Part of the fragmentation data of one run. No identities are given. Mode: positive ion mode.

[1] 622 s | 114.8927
strong (>30%): 63.0207 55.0542 40.9622
medium (5-30%): 42.0329

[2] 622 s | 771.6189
strong (>30%): 184.0724
medium (5-30%): 712.4897 86.0969
weak (<5%): 713.4859

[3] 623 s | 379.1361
strong (>30%): 379.1357
medium (5-30%): 40.9624
weak (<5%): 198.0172 178.1119 145.1022

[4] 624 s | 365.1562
strong (>30%): 365.1590
medium (5-30%): 334.0960 212.2339
weak (<5%): 294.3501 81.0675

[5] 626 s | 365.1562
strong (>30%): 365.1590
medium (5-30%): 266.1194 101.0544
weak (<5%): 327.8351 262.0397 57.0712

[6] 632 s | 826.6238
strong (>30%): 826.6266 742.5325
medium (5-30%): 767.5491 743.5335 741.5330 683.4619
weak (<5%): 768.5555 753.5280 682.4528 599.5035 586.3195 490.5451 222.0225 86.0953

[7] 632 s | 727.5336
strong (>30%): 668.4420 184.0730
medium (5-30%): 86.0963
weak (<5%): 669.4404 185.0751 162.9550

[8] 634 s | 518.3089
strong (>30%): 518.3058 184.0729 104.1067
medium (5-30%): 482.3255 460.2515 459.2285 98.9227
weak (<5%): 500.3073 136.9391 114.8928

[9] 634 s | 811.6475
strong (>30%): 184.0731
medium (5-30%): 752.5320 728.5161 727.5082 86.0976
weak (<5%): 560.3040 492.5857 185.0779 162.9544

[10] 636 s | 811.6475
strong (>30%): 727.5162 184.0733
medium (5-30%): 752.5368 743.5343 735.1444 668.4418 86.0954
weak (<5%): 569.7095 148.0960

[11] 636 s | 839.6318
strong (>30%): 839.6369 755.5461
medium (5-30%): 781.5602 780.5610 756.5524 504.6135 162.9554
weak (<5%): 821.6707 780.4612 766.5054 756.4861 713.4927 606.2817 475.2206

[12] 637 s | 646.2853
strong (>30%): 562.3260
medium (5-30%): 563.3312 503.2490 104.1076
weak (<5%): 504.2613

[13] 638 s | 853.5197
strong (>30%): 769.5586
medium (5-30%): 770.5620 710.4837
weak (<5%): 794.5889 769.4619 767.5449 162.9551

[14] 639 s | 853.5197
strong (>30%): 769.5596
medium (5-30%): 794.5828 770.5585 162.9549
weak (<5%): 767.5370 710.4916

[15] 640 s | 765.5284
strong (>30%): 765.5275 706.4496
medium (5-30%): 741.5309 707.4578 624.5055 505.3328 440.7088 184.0709 86.0961
weak (<5%): 608.3127 607.2929 565.5591 534.2921 45.9712

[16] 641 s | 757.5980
strong (>30%): 184.0722
medium (5-30%): 698.4692 574.4645 534.2964 137.1310 87.0990 40.9615
weak (<5%): 739.5829 697.4632 607.3029 535.3032 496.3424 336.6862 281.0486

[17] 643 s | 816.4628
strong (>30%): 742.5331 741.5284 184.0736
medium (5-30%): 816.4737 743.5401 740.5097 683.4564 682.4569 186.0784 162.9550
weak (<5%): 684.4537 681.4573 86.0980

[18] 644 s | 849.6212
strong (>30%): 849.6250
medium (5-30%): 831.6186 813.6570 767.5535 766.5323 765.5298 694.1279 692.1815 642.5146 598.5961 524.6708 430.6782 162.9539 86.0977

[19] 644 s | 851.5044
strong (>30%): 792.5717 767.5452
medium (5-30%): 793.5507 768.5421 741.5239 709.4849 535.3009 420.2439 162.9531 86.0951 40.9605
weak (<5%): 768.7229 668.5662 430.6856

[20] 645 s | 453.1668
strong (>30%): 453.1710 114.8921
medium (5-30%): 255.8883 198.8609 124.9209 44.0496 40.9606
weak (<5%): 338.2864

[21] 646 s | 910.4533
strong (>30%): 742.5335
medium (5-30%): 826.6080 743.5333 741.5312 683.4498
weak (<5%): 584.3100 500.5727

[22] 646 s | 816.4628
strong (>30%): 742.5330 741.5295 184.0730
medium (5-30%): 743.5289 740.5128 732.5007 683.4617 682.4569 564.3224
weak (<5%): 741.7919 658.4829 185.0731

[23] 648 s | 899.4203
strong (>30%): 741.5280
medium (5-30%): 742.5319 739.5107 682.4557 558.4651
weak (<5%): 743.5162 739.4553 534.2761

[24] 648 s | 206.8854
strong (>30%): 124.0838 122.9230 83.0616 69.0430
medium (5-30%): 135.1006 122.9488 96.0539

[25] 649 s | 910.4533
strong (>30%): 742.5349
medium (5-30%): 827.4820 826.6306 743.5291 741.5295 112.8940
weak (<5%): 910.4528 827.6439 742.2462 683.4473 682.4406 676.5367 665.5065 340.6844

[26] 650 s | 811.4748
strong (>30%): 727.5169 184.0726
medium (5-30%): 752.5316 743.5141 728.5179 668.4445 560.3063 559.2917 280.8187
weak (<5%): 727.4191 580.2869 558.2837 162.9500

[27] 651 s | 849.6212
strong (>30%): 849.6266 598.6005 534.2850 270.7887
medium (5-30%): 790.5427 790.4802 706.4493 692.5987 632.4240 630.4013 524.6648 430.6675 369.3767 206.8788

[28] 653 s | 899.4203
strong (>30%): 741.5287
medium (5-30%): 826.6085 825.6145 742.5273 741.2651 739.5157 682.4541 648.4360 498.5691 112.8932
weak (<5%): 562.3229 531.8057

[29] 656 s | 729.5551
strong (>30%): 184.0740
medium (5-30%): 670.4462 562.3245 125.0010 104.1072
weak (<5%): 671.4410 669.4459 561.3146 162.9557 96.9255 86.0964 40.9612

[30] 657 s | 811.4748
strong (>30%): 727.5134 184.0749
medium (5-30%): 811.4792 740.4226 728.5240 669.4446 668.4333 644.2505 544.4481
weak (<5%): 753.5439 744.5330 577.7441 560.3126 558.2855

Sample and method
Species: Homo sapiens
MS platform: 6545 Q-TOF LC/MS
Study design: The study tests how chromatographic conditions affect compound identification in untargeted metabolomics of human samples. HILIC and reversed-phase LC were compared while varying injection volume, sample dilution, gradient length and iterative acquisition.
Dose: 10 uL injection
Study: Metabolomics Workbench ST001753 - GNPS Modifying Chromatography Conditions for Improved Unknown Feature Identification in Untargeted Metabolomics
